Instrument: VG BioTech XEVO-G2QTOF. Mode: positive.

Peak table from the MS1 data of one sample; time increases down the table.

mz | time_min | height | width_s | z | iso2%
314.144 | 6.52 | 2.7e2 | 6 | - | -
285.220 | 6.52 | 2.1e2 | 7 | - | -
525.272 | 6.54 | 8.6e2 | 5 | 1 | -
417.243 | 6.54 | 6.4e2 | 5 | 1 | -
171.102 | 6.54 | 5.8e2 | 6 | - | -
528.241 | 6.54 | 2.8e2 | 6 | - | -
504.299 | 6.54 | 2.2e2 | 5 | - | -
188.957 | 6.54 | 1.6e2 | 4 | - | -
535.343 | 6.54 | 1.6e2 | 6 | - | -
1155.482 | 6.54 | 1.3e2 | 5 | - | -
527.241 | 6.55 | 4.9e2 | 4 | - | -
277.217 | 6.55 | 4.6e2 | 11 | - | -
201.165 | 6.55 | 3.5e2 | 5 | - | -
487.274 | 6.55 | 3.1e2 | 5 | - | -
487.257 | 6.55 | 3.0e2 | 6 | - | -
455.280 | 6.55 | 1.7e2 | 8 | - | -
758.395 | 6.55 | 2.3e2 | 5 | - | -
661.241 | 6.55 | 1.9e2 | 4 | - | -
516.339 | 6.55 | 1.9e2 | 4 | - | -
535.226 | 6.55 | 1.5e2 | 5 | - | -
689.374 | 6.55 | 1.4e2 | 6 | - | -
285.185 | 6.59 | 3.7e2 | 7 | - | -
449.234 | 6.59 | 3.1e2 | 2 | - | -
625.275 | 6.59 | 1.5e2 | 4 | - | -
295.227 | 6.59 | 3.5e2 | 5 | - | -
504.280 | 6.59 | 2.3e2 | 6 | - | -
449.216 | 6.59 | 2.2e2 | 4 | - | -
217.194 | 6.59 | 2.1e2 | 6 | - | -
143.039 | 6.59 | 1.6e2 | 6 | - | -
567.232 | 6.59 | 1.6e2 | 4 | - | -
705.332 | 6.59 | 1.2e2 | 1 | - | -
224.160 | 6.59 | 2.2e2 | 1 | - | -
147.115 | 6.60 | 1.6e2 | 5 | - | -
153.128 | 6.60 | 2.4e2 | 14 | - | -
142.121 | 6.60 | 1.6e2 | 2 | - | -
708.369 | 6.60 | 1.4e2 | 2 | - | -
158.002 | 6.60 | 6.4e2 | 10 | - | -
158.960 | 6.60 | 5.3e2 | 14 | - | -
135.079 | 6.60 | 2.4e2 | 2 | - | -
588.332 | 6.60 | 2.2e2 | 3 | - | -
625.239 | 6.60 | 2.1e2 | 1 | - | -
433.251 | 6.60 | 1.9e2 | 6 | - | -
525.223 | 6.61 | 3.6e2 | 2 | - | -
111.522 | 6.61 | 1.9e2 | 2 | - | -
534.346 | 6.61 | 1.7e2 | 5 | - | -
151.074 | 6.61 | 1.6e2 | 2 | - | -
445.261 | 6.61 | 1.5e2 | 8 | - | -
426.299 | 6.61 | 1.4e2 | 2 | - | -
113.017 | 6.61 | 1.4e2 | 4 | - | -
107.087 | 6.61 | 1.3e2 | 2 | - | -
139.111 | 6.61 | 1.9e2 | 4 | - | -
283.163 | 6.62 | 3.2e2 | 2 | - | -
452.241 | 6.62 | 2.7e2 | 2 | - | -
169.977 | 6.62 | 2.1e2 | 8 | - | -
448.217 | 6.62 | 1.6e2 | 2 | - | -
130.965 | 6.62 | 1.5e2 | 5 | - | -
466.220 | 6.62 | 1.3e2 | 3 | - | -
365.137 | 6.62 | 4.5e2 | 2 | - | -
609.256 | 6.62 | 3.6e2 | 1 | - | -
423.283 | 6.62 | 3.0e2 | 1 | - | -
110.019 | 6.62 | 2.7e2 | 6 | - | -
128.950 | 6.62 | 2.0e2 | 2 | - | -
183.133 | 6.62 | 1.4e2 | 8 | - | -
465.227 | 6.63 | 5.6e2 | 3 | 1 | -
159.114 | 6.63 | 1.6e2 | 8 | - | -
436.253 | 6.63 | 3.2e2 | 9 | - | -
284.173 | 6.63 | 1.8e2 | 3 | - | -
270.232 | 6.63 | 1.5e2 | 4 | - | -
135.115 | 6.63 | 1.5e2 | 3 | - | -
260.214 | 6.63 | 1.4e2 | 2 | - | -
167.071 | 6.63 | 1.3e2 | 2 | - | -
470.268 | 6.63 | 2.6e2 | 2 | - | -
303.230 | 6.63 | 2.4e2 | 4 | - | -
366.140 | 6.63 | 1.3e2 | 3 | - | -
259.206 | 6.64 | 6.6e2 | 3 | 1 | -
552.239 | 6.64 | 2.9e2 | 7 | - | -
452.249 | 6.64 | 2.7e2 | 4 | - | -
514.311 | 6.64 | 2.6e2 | 3 | - | -
225.148 | 6.64 | 1.7e2 | 3 | - | -
311.196 | 6.64 | 1.4e2 | 2 | - | -
507.218 | 6.64 | 3.4e2 | 3 | - | -
241.195 | 6.64 | 3.1e2 | 3 | - | -
130.007 | 6.64 | 2.8e2 | 6 | - | -
147.117 | 6.64 | 1.8e2 | 3 | - | -
486.276 | 6.64 | 1.8e2 | 2 | - | -
509.240 | 6.64 | 1.2e2 | 3 | - | -
486.282 | 6.65 | 3.1e2 | 3 | - | -
533.222 | 6.66 | 7.8e2 | 4 | 1 | -
133.101 | 6.66 | 2.5e2 | 3 | - | -
171.103 | 6.66 | 2.1e2 | 3 | - | -
147.113 | 6.66 | 2.1e2 | 3 | - | -
553.247 | 6.66 | 2.0e2 | 2 | - | -
109.101 | 6.66 | 1.7e2 | 5 | - | -
285.213 | 6.66 | 1.3e2 | 2 | - | -
602.316 | 6.67 | 3.6e2 | 3 | - | -
186.955 | 6.67 | 2.0e2 | 4 | - | -
486.295 | 6.67 | 1.9e2 | 4 | - | -
311.200 | 6.67 | 1.8e2 | 2 | - | -
588.343 | 6.67 | 1.7e2 | 3 | - | -
552.218 | 6.67 | 1.5e2 | 3 | - | -
472.271 | 6.67 | 4.1e2 | 4 | 1 | -
218.199 | 6.67 | 3.0e2 | 3 | - | -
553.230 | 6.67 | 2.1e2 | 2 | - | -
351.232 | 6.67 | 1.5e2 | 3 | - | -
609.269 | 6.67 | 6.6e2 | 2 | - | -
457.285 | 6.67 | 1.2e2 | 11 | - | -
551.234 | 6.68 | 8.9e2 | 5 | - | -
575.268 | 6.68 | 2.8e2 | 3 | - | -
457.298 | 6.68 | 2.7e2 | 3 | - | -
147.116 | 6.68 | 2.4e2 | 6 | - | -
243.208 | 6.68 | 2.3e2 | 4 | - | -
90.505 | 6.68 | 2.0e2 | 6 | - | -
170.089 | 6.68 | 1.7e2 | 8 | - | -
130.969 | 6.68 | 1.7e2 | 5 | - | -
438.268 | 6.68 | 1.7e2 | 3 | - | -
235.203 | 6.68 | 1.3e2 | 2 | - | -
293.211 | 6.68 | 1.3e2 | 9 | - | -
455.274 | 6.68 | 2.4e2 | 2 | - | -
161.132 | 6.68 | 2.2e2 | 6 | - | -
452.240 | 6.68 | 2.2e2 | 2 | - | -
169.978 | 6.68 | 2.2e2 | 6 | - | -
593.288 | 6.68 | 1.9e2 | 2 | - | -
305.243 | 6.68 | 1.7e2 | 3 | - | -
610.285 | 6.68 | 1.7e2 | 4 | - | -
317.143 | 6.68 | 1.4e2 | 2 | - | -
623.246 | 6.68 | 1.2e2 | 4 | - | -
439.289 | 6.69 | 8.0e2 | 4 | - | -
217.191 | 6.69 | 6.9e2 | 5 | - | -
488.282 | 6.69 | 4.2e2 | 2 | - | -
487.286 | 6.69 | 3.9e2 | 6 | - | -
715.282 | 6.69 | 1.7e2 | 4 | - | -
303.226 | 6.69 | 1.6e2 | 7 | - | -
219.171 | 6.69 | 1.3e2 | 6 | - | -
532.326 | 6.70 | 7.4e2 | 5 | 1 | -
255.213 | 6.70 | 7.1e2 | 6 | - | -
768.408 | 6.70 | 4.0e2 | 5 | - | -
273.222 | 6.70 | 3.4e2 | 5 | - | -
442.300 | 6.70 | 3.2e2 | 6 | - | -
177.055 | 6.70 | 2.7e2 | 11 | - | -
624.267 | 6.70 | 2.2e2 | 6 | - | -
125.096 | 6.70 | 2.1e2 | 6 | - | -
109.029 | 6.70 | 1.8e2 | 5 | - | -
437.244 | 6.70 | 1.3e2 | 6 | - | -
203.176 | 6.77 | 4.2e2 | 6 | - | -
509.229 | 6.77 | 2.4e2 | 7 | - | -
532.315 | 6.78 | 5.4e2 | 5 | - | -
1027.491 | 6.78 | 3.2e2 | 3 | - | -
231.047 | 6.78 | 3.1e2 | 12 | - | -
247.149 | 6.78 | 2.6e2 | 9 | - | -
105.017 | 6.78 | 2.3e2 | 5 | - | -
1023.550 | 6.78 | 1.3e2 | 3 | - | -
203.181 | 6.79 | 5.5e2 | 10 | - | -
231.052 | 6.79 | 4.6e2 | 9 | - | -
541.219 | 6.79 | 4.2e2 | 5 | - | -
290.088 | 6.79 | 3.6e2 | 7 | - | -
486.258 | 6.79 | 3.5e2 | 5 | - | -
548.316 | 6.79 | 3.3e2 | 4 | - | -
971.511 | 6.79 | 3.1e2 | 3 | - | -
211.109 | 6.79 | 2.2e2 | 10 | - | -
1028.463 | 6.79 | 1.6e2 | 9 | - | -
133.100 | 6.79 | 1.4e2 | 5 | - | -
130.965 | 6.81 | 1.9e2 | 6 | - | -
249.166 | 6.81 | 1.6e2 | 6 | - | -
441.298 | 6.82 | 8.6e2 | 6 | - | -
527.242 | 6.82 | 2.5e2 | 5 | - | -
273.220 | 6.82 | 2.0e2 | 6 | - | -
155.085 | 6.82 | 1.9e2 | 11 | - | -
921.495 | 6.82 | 1.6e2 | 8 | - | -
90.503 | 6.82 | 1.3e2 | 3 | - | -
511.249 | 6.84 | 4.7e2 | 4 | - | -
506.311 | 6.84 | 2.8e2 | 5 | - | -
139.988 | 6.84 | 1.9e2 | 12 | - | -
503.255 | 6.84 | 1.7e2 | 5 | - | -
149.930 | 6.84 | 1.5e2 | 15 | - | -
223.110 | 6.84 | 1.4e2 | 11 | - | -
171.098 | 6.87 | 2.5e2 | 10 | - | -
188.958 | 6.87 | 1.6e2 | 20 | - | -
266.629 | 6.90 | 8.7e2 | 7 | - | -
304.120 | 6.90 | 7.6e2 | 6 | - | -
284.604 | 6.90 | 6.5e2 | 8 | - | -
173.095 | 6.90 | 6.3e2 | 5 | - | -
247.145 | 6.90 | 4.6e2 | 11 | - | -
749.380 | 6.90 | 4.3e2 | 6 | - | -
263.143 | 6.90 | 3.8e2 | 11 | - | -
151.074 | 6.90 | 3.7e2 | 7 | - | -
531.310 | 6.90 | 2.1e2 | 7 | - | -
588.350 | 6.90 | 1.9e2 | 12 | - | -
211.170 | 6.90 | 1.5e2 | 14 | - | -
181.121 | 6.93 | 9.0e2 | 7 | - | -
498.756 | 6.93 | 4.3e2 | 6 | - | -
397.221 | 6.93 | 3.2e2 | 6 | - | -
199.132 | 6.93 | 3.1e2 | 7 | - | -
990.558 | 6.93 | 2.7e2 | 7 | - | -
571.343 | 6.93 | 2.5e2 | 10 | - | -
634.330 | 6.93 | 2.4e2 | 8 | - | -
487.262 | 6.93 | 1.9e2 | 9 | - | -
995.505 | 6.95 | 5.3e2 | 13 | 1 | 27
465.227 | 6.97 | 8.5e2 | 5 | - | -
678.261 | 6.97 | 2.5e2 | 9 | - | -
285.185 | 6.97 | 1.9e2 | 13 | - | -
